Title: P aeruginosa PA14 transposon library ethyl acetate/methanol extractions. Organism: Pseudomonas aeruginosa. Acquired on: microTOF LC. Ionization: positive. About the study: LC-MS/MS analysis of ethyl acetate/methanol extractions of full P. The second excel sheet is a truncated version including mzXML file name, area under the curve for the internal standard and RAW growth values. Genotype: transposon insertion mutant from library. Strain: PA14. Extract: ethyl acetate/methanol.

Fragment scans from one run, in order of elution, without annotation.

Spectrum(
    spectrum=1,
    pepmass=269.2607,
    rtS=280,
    peakList={159.070: 0.211, 160.078: 0.104, 168.081: 0.126, 172.078: 0.297, 173.078: 0.089, 174.091: 0.035, 175.060: 0.036, 183.074: 0.033, 184.078: 1.000, 185.083: 0.512, 186.085: 0.150, 188.070: 0.035, 198.100: 0.071, 224.220: 0.035}
)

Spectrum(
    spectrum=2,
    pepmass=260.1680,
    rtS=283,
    peakList={130.069: 0.071, 144.043: 0.048, 146.060: 0.156, 147.070: 0.065, 148.069: 0.039, 162.053: 0.080, 174.054: 0.044, 175.062: 0.555, 176.067: 0.117, 186.055: 0.230, 188.071: 0.099, 200.109: 0.043, 258.154: 0.056, 260.169: 1.000}
)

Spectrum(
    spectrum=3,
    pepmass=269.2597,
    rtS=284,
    peakList={118.063: 0.142, 130.064: 0.080, 159.066: 0.339, 160.074: 0.383, 161.089: 0.084, 162.053: 0.091, 168.082: 0.281, 170.061: 0.172, 172.077: 0.277, 184.076: 1.000, 185.087: 0.398, 186.094: 0.245, 198.088: 0.255, 214.124: 0.117}
)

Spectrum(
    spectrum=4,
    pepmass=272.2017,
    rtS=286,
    peakList={132.085: 0.027, 146.058: 0.033, 159.069: 0.176, 160.070: 0.084, 168.082: 0.115, 172.075: 0.101, 173.083: 0.080, 175.065: 0.054, 184.077: 0.365, 185.080: 0.103, 186.065: 0.028, 202.034: 0.034, 270.185: 0.288, 272.201: 1.000}
)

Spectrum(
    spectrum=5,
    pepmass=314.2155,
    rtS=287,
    peakList={146.059: 0.081, 158.061: 0.077, 159.069: 0.317, 160.071: 0.120, 162.055: 0.097, 172.076: 0.297, 175.063: 0.208, 176.067: 0.108, 184.077: 0.363, 185.084: 0.082, 188.073: 0.123, 198.094: 0.094, 216.103: 0.109, 314.213: 1.000}
)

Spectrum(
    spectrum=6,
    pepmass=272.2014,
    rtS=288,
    peakList={145.063: 0.066, 146.058: 0.065, 158.190: 0.052, 159.070: 0.258, 160.072: 0.061, 172.073: 0.236, 173.079: 0.081, 175.064: 0.133, 184.077: 0.266, 185.081: 0.286, 186.086: 0.207, 200.089: 0.055, 270.185: 0.478, 272.202: 1.000}
)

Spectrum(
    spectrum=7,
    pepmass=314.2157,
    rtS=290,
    peakList={158.060: 0.119, 159.069: 0.388, 160.076: 0.118, 162.055: 0.114, 172.075: 0.253, 175.063: 0.147, 176.071: 0.081, 184.076: 0.176, 186.093: 0.062, 188.072: 0.083, 198.092: 0.085, 216.102: 0.061, 296.202: 0.064, 314.214: 1.000}
)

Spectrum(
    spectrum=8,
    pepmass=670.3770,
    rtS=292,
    peakList={153.130: 0.307, 169.049: 0.180, 211.126: 0.117, 259.095: 0.107, 263.040: 0.180, 315.102: 0.557, 333.114: 0.107, 355.179: 0.143, 381.264: 1.000, 391.148: 0.130, 409.183: 0.147, 503.241: 0.493, 527.323: 0.350, 537.229: 0.133}
)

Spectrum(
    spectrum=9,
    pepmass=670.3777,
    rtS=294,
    peakList={85.031: 0.160, 153.124: 0.135, 171.139: 0.168, 203.020: 0.113, 211.127: 0.162, 245.028: 0.121, 315.103: 1.000, 333.119: 0.170, 357.190: 0.109, 373.147: 0.127, 381.260: 0.604, 391.161: 0.101, 503.244: 0.421, 527.321: 0.287}
)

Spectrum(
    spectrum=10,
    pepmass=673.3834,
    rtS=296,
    peakList={125.132: 0.094, 169.051: 0.107, 211.131: 0.130, 315.099: 0.575, 316.111: 0.116, 333.117: 0.204, 357.176: 0.087, 381.262: 1.000, 382.264: 0.313, 503.248: 0.179, 504.244: 0.101, 527.304: 0.188, 528.318: 0.130, 673.379: 0.810}
)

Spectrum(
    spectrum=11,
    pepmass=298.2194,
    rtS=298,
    peakList={92.059: 0.019, 159.069: 0.221, 160.071: 0.027, 172.075: 0.115, 176.064: 0.019, 184.075: 0.302, 185.083: 0.142, 186.094: 0.049, 196.070: 0.028, 198.089: 0.061, 199.092: 0.022, 210.097: 0.024, 296.201: 0.106, 298.218: 1.000}
)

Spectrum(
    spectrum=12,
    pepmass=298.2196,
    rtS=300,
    peakList={158.054: 0.022, 159.068: 0.256, 160.071: 0.038, 168.073: 0.020, 172.074: 0.101, 173.083: 0.040, 183.063: 0.025, 184.075: 0.219, 185.083: 0.172, 186.089: 0.055, 198.088: 0.031, 211.098: 0.038, 296.197: 0.046, 298.216: 1.000}
)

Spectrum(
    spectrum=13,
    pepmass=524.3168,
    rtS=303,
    peakList={135.110: 0.169, 153.130: 0.332, 171.138: 0.433, 211.134: 0.393, 263.050: 0.292, 282.319: 0.157, 304.201: 0.157, 329.164: 0.281, 357.193: 0.736, 381.266: 1.000, 382.260: 0.163, 424.439: 0.202, 433.251: 0.169, 485.294: 0.202}
)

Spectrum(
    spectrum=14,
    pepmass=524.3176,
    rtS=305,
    peakList={147.057: 0.110, 153.128: 0.110, 169.040: 0.127, 171.132: 0.159, 185.005: 0.102, 189.005: 0.102, 211.131: 0.406, 300.234: 0.156, 305.132: 0.113, 308.193: 0.127, 357.189: 1.000, 379.238: 0.106, 381.260: 0.763, 382.243: 0.145}
)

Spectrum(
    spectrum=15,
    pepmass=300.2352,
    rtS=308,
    peakList={159.068: 0.237, 160.074: 0.049, 168.082: 0.036, 172.075: 0.145, 173.084: 0.020, 184.075: 0.196, 185.083: 0.175, 186.091: 0.032, 198.089: 0.024, 298.218: 0.573, 300.233: 1.000}
)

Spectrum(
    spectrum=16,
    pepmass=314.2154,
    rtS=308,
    peakList={146.059: 0.097, 159.068: 0.345, 162.058: 0.060, 172.076: 0.110, 174.060: 0.084, 175.063: 0.224, 184.077: 0.108, 185.083: 0.089, 186.085: 0.121, 188.071: 0.241, 189.076: 0.084, 198.094: 0.133, 312.206: 0.067, 314.214: 1.000}
)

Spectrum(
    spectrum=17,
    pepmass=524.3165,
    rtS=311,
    peakList={85.031: 0.115, 129.984: 0.105, 171.844: 0.125, 184.087: 0.122, 203.014: 0.118, 207.020: 0.122, 211.129: 0.679, 216.096: 0.118, 257.139: 0.136, 331.134: 0.181, 357.192: 1.000, 373.156: 0.132, 381.258: 0.634, 409.176: 0.150}
)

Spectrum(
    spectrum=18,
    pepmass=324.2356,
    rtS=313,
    peakList={139.053: 0.053, 159.068: 0.310, 160.071: 0.190, 172.075: 0.549, 173.085: 0.127, 176.064: 0.078, 183.074: 0.069, 184.073: 0.188, 185.085: 0.234, 186.038: 0.053, 198.094: 0.292, 199.100: 0.100, 256.159: 0.063, 324.232: 1.000}
)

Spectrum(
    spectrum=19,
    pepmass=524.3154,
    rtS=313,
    peakList={153.131: 0.217, 169.045: 0.131, 171.137: 0.215, 177.004: 0.079, 187.060: 0.116, 211.130: 0.551, 254.712: 0.086, 263.057: 0.081, 287.105: 0.084, 305.124: 0.284, 357.183: 1.000, 381.265: 1.000, 382.260: 0.106, 409.177: 0.116}
)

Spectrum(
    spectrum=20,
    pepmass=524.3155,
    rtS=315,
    peakList={153.129: 0.165, 169.048: 0.161, 171.141: 0.187, 187.056: 0.261, 203.096: 0.132, 211.133: 0.538, 245.037: 0.096, 263.116: 0.083, 281.129: 0.083, 282.159: 0.083, 349.154: 0.090, 357.191: 1.000, 381.260: 0.973, 409.167: 0.110}
)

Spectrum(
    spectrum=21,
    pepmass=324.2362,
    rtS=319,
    peakList={159.067: 0.305, 160.074: 0.181, 168.073: 0.072, 172.075: 0.480, 173.083: 0.130, 183.066: 0.119, 184.075: 0.257, 185.084: 0.245, 198.089: 0.348, 199.091: 0.070, 200.107: 0.115, 210.095: 0.093, 226.122: 0.067, 324.234: 1.000}
)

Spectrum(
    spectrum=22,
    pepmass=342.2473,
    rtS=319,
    peakList={159.068: 0.965, 160.080: 0.333, 162.055: 0.450, 172.080: 0.848, 173.086: 0.555, 183.068: 0.380, 184.073: 0.643, 186.088: 1.000, 198.093: 0.544, 200.102: 0.368, 228.150: 0.333, 324.229: 0.976, 325.239: 0.345, 340.229: 0.626}
)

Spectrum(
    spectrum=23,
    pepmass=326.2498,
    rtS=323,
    peakList={146.027: 0.068, 159.066: 0.368, 160.077: 0.085, 167.140: 0.051, 172.073: 0.333, 173.078: 0.118, 184.077: 0.153, 185.075: 0.049, 192.050: 0.056, 198.095: 0.155, 211.085: 0.049, 225.109: 0.059, 324.231: 0.432, 326.249: 1.000}
)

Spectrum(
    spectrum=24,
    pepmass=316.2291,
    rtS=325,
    peakList={147.061: 0.074, 158.059: 0.080, 159.069: 0.241, 172.080: 0.076, 174.058: 0.223, 175.062: 0.632, 176.065: 0.109, 186.056: 0.145, 188.074: 0.143, 189.076: 0.094, 261.059: 0.060, 270.190: 0.067, 314.216: 0.882, 316.232: 1.000}
)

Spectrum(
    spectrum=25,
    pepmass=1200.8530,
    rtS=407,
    peakList={537.396: 1.000, 538.399: 0.315, 539.395: 0.096, 685.436: 0.135, 686.445: 0.037, 687.436: 0.021}
)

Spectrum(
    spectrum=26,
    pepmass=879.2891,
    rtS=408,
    peakList={97.073: 0.028, 116.054: 0.114, 128.143: 0.043, 172.116: 0.303, 173.127: 0.052, 174.120: 0.042, 216.097: 0.033, 217.104: 0.038, 286.036: 0.047, 288.041: 0.035, 471.105: 1.000, 472.109: 0.227, 473.107: 0.443, 474.110: 0.167}
)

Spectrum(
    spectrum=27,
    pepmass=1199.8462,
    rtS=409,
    peakList={537.396: 1.000, 538.399: 0.298, 539.397: 0.061, 685.437: 0.109, 686.437: 0.060}
)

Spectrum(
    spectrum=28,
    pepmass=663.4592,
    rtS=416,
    peakList={307.106: 0.057, 327.077: 0.089, 383.139: 0.330, 384.140: 0.062, 439.203: 0.527, 440.203: 0.142, 495.266: 1.000, 496.267: 0.305, 497.272: 0.044, 551.328: 0.864, 552.331: 0.199, 553.332: 0.051, 607.396: 0.277, 608.396: 0.083}
)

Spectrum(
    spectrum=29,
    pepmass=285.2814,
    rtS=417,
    peakList={104.058: 0.124, 133.047: 0.119, 142.069: 0.124, 144.089: 0.133, 145.093: 0.161, 146.065: 0.252, 155.071: 0.156, 174.053: 0.170, 175.066: 0.234, 183.060: 0.138, 186.059: 1.000, 188.068: 0.220, 190.086: 0.133, 259.137: 0.142}
)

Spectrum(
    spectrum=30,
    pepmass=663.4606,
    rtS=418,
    peakList={251.048: 0.060, 327.081: 0.121, 383.139: 0.352, 384.142: 0.074, 439.202: 0.637, 440.206: 0.155, 495.266: 0.830, 496.269: 0.316, 497.270: 0.045, 551.329: 1.000, 552.332: 0.256, 553.338: 0.076, 607.387: 0.342, 608.389: 0.155}
)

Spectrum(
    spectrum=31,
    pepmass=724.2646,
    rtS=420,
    peakList={399.081: 0.024, 439.197: 0.046, 495.260: 0.052, 551.325: 0.046, 552.329: 0.026, 607.394: 0.029, 667.203: 0.026, 683.228: 0.271, 684.235: 0.053, 685.239: 0.070, 685.435: 1.000, 686.229: 0.023, 686.439: 0.260, 703.442: 0.023}
)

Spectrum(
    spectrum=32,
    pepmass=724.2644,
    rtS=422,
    peakList={439.200: 0.039, 495.258: 0.037, 496.265: 0.027, 551.322: 0.063, 552.325: 0.029, 607.395: 0.026, 608.384: 0.021, 667.203: 0.039, 683.230: 0.188, 684.240: 0.073, 685.231: 0.045, 685.435: 1.000, 686.438: 0.277}
)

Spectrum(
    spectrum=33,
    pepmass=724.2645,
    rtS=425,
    peakList={439.206: 0.026, 495.266: 0.026, 551.328: 0.037, 607.383: 0.036, 667.195: 0.023, 683.232: 0.146, 684.242: 0.040, 685.237: 0.061, 685.436: 1.000, 686.436: 0.214, 687.437: 0.028}
)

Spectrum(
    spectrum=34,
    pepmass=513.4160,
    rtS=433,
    peakList={67.034: 0.035, 146.062: 0.041, 172.118: 0.150, 173.142: 0.051, 286.037: 0.044, 288.046: 0.048, 319.109: 0.037, 416.324: 0.039, 458.558: 0.037, 466.316: 0.039, 510.826: 0.099, 513.412: 1.000}
)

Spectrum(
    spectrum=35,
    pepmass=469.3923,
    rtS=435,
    peakList={103.098: 0.032, 116.055: 0.100, 172.118: 0.270, 173.120: 0.038, 272.160: 0.034, 286.027: 0.084, 311.295: 0.306, 312.297: 0.072, 328.317: 0.147, 368.354: 0.394, 369.357: 0.146, 421.085: 0.043, 466.537: 0.051, 469.385: 1.000}
)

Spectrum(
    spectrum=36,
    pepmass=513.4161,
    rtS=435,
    peakList={172.115: 0.128, 189.164: 0.081, 213.118: 0.105, 286.034: 0.105, 301.152: 0.093, 302.303: 0.081, 361.732: 0.136, 471.092: 0.074, 495.386: 0.085, 510.345: 0.155, 511.435: 0.097, 513.414: 1.000}
)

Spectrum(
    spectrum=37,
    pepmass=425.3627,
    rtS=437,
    peakList={172.113: 0.050, 222.060: 0.057, 249.251: 0.052, 260.176: 0.057, 349.213: 0.039, 351.217: 0.062, 363.240: 0.039, 377.246: 0.042, 381.728: 0.037, 391.241: 0.042, 407.281: 0.071, 408.303: 0.065, 423.328: 1.000, 425.358: 0.713}
)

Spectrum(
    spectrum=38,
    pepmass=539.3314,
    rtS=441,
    peakList={142.942: 0.060, 286.177: 0.072, 308.124: 0.054, 311.288: 0.066, 441.211: 0.225, 492.407: 0.044, 497.273: 1.000, 498.282: 0.398, 516.311: 0.070, 523.374: 0.044, 536.447: 0.046, 536.615: 0.050, 537.383: 0.139, 539.332: 0.078}
)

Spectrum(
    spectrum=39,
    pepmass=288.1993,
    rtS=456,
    peakList={146.063: 0.129, 147.068: 0.208, 159.064: 0.326, 160.076: 0.081, 175.063: 0.919, 176.067: 0.167, 186.055: 1.000, 187.054: 0.093, 188.074: 0.308, 189.072: 0.147, 200.069: 0.129, 201.073: 0.109, 212.103: 0.095, 286.178: 0.898}
)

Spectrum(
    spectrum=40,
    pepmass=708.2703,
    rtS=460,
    peakList={299.022: 0.049, 317.039: 0.074, 333.054: 0.058, 383.078: 0.047, 433.115: 0.079, 435.113: 0.060, 651.203: 0.111, 652.203: 0.072, 653.203: 0.046, 667.237: 1.000, 668.237: 0.359, 669.230: 0.410, 670.236: 0.078, 685.243: 0.041}
)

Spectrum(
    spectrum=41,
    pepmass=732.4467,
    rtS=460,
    peakList={200.109: 0.056, 241.147: 0.049, 258.150: 0.130, 259.148: 0.039, 338.110: 0.053, 370.116: 0.038, 426.181: 0.106, 452.193: 0.068, 470.203: 0.141, 508.244: 0.043, 526.270: 0.471, 527.280: 0.160, 676.367: 0.113, 732.438: 1.000}
)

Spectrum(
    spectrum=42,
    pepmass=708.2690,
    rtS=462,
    peakList={299.020: 0.170, 318.017: 0.075, 333.058: 0.114, 383.068: 0.164, 433.111: 0.200, 597.113: 0.082, 651.218: 0.205, 653.205: 0.097, 661.844: 0.091, 667.238: 1.000, 668.239: 0.358, 669.237: 0.601, 670.232: 0.136, 671.203: 0.119}
)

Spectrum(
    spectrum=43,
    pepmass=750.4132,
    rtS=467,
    peakList={135.121: 0.062, 175.068: 0.078, 189.094: 0.055, 251.089: 0.133, 269.091: 0.069, 288.176: 0.069, 331.155: 0.059, 335.075: 0.074, 382.224: 0.059, 694.393: 0.081, 709.381: 1.000, 710.384: 0.466, 711.379: 0.318, 712.396: 0.164}
)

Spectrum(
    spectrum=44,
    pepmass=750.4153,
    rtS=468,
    peakList={147.119: 0.035, 213.118: 0.037, 315.054: 0.050, 318.052: 0.041, 365.086: 0.040, 401.196: 0.053, 571.234: 0.038, 653.321: 0.084, 693.346: 0.109, 696.342: 0.037, 709.381: 1.000, 710.390: 0.178, 711.378: 0.565, 712.380: 0.106}
)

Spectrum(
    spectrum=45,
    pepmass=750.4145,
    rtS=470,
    peakList={320.147: 0.042, 352.817: 0.061, 385.190: 0.044, 387.199: 0.042, 388.203: 0.051, 427.181: 0.054, 487.220: 0.044, 502.819: 0.069, 637.242: 0.046, 693.346: 0.174, 709.380: 1.000, 710.382: 0.364, 711.380: 0.492, 712.393: 0.225}
)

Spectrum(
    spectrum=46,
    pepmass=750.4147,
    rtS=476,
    peakList={132.099: 0.036, 340.966: 0.044, 487.179: 0.042, 631.416: 0.059, 635.990: 0.035, 693.342: 0.134, 694.347: 0.040, 695.337: 0.028, 709.372: 1.000, 710.384: 0.425, 711.377: 0.460, 712.382: 0.136, 713.397: 0.044, 741.898: 0.047}
)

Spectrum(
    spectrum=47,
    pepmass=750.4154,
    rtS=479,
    peakList={162.126: 0.086, 164.140: 0.062, 304.189: 0.062, 388.202: 0.060, 450.143: 0.056, 521.221: 0.083, 653.308: 0.071, 693.344: 0.081, 694.355: 0.162, 695.339: 0.059, 709.382: 1.000, 710.383: 0.246, 711.380: 0.467, 712.384: 0.232}
)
